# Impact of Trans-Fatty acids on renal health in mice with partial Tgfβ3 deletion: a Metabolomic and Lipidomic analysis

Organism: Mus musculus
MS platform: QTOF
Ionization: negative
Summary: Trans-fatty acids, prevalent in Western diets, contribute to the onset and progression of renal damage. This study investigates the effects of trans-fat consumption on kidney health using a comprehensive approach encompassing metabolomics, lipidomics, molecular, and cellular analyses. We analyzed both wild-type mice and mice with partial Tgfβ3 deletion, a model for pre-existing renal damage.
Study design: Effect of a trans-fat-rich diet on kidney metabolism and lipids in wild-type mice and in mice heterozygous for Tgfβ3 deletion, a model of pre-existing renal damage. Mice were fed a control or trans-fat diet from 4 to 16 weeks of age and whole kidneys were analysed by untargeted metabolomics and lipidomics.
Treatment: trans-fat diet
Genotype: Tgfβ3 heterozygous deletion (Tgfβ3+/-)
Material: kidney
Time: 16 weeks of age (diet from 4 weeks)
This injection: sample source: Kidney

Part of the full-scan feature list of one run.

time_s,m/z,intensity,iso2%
1914,556.814,1.1e3,-
1915,488.830,1.8e3,-
1916,439.889,1.2e3,-
1916,476.830,1.2e3,-
1916,624.800,1.0e3,-
1918,91.022,1.3e3,-
1918,119.932,1.1e3,-
1919,152.899,1.0e3,-
1920,325.906,1.0e3,-
1920,305.867,1.0e3,-
1922,254.933,9.4e2,-
1924,84.939,9.8e2,-
1926,378.918,2.7e3,-
1926,924.937,1.0e3,-
1926,250.145,9.8e2,-
1927,196.921,1.1e3,-
1929,598.852,1.9e3,-
1930,582.878,1.1e3,-
1930,474.192,1.0e3,-
1930,233.942,9.8e2,-
1930,392.890,9.6e2,-
1931,452.922,2.4e3,-
1931,520.909,1.9e3,-
1931,294.953,1.8e3,-
1931,802.812,9.7e2,-
1932,384.935,3.2e3,-
1932,588.896,1.7e3,-
1932,656.883,1.5e3,-
1932,371.900,1.3e3,-
1934,530.866,1.7e3,-
1934,666.839,1.6e3,-
1934,507.875,9.6e2,-
1935,462.879,2.5e3,-
1936,805.985,3.7e3,-
1937,148.941,1.6e3,-
1937,736.823,1.0e3,-
1938,968.004,3.5e3,-
1938,464.878,2.0e3,-
1938,600.851,1.3e3,-
1938,466.874,1.1e3,-
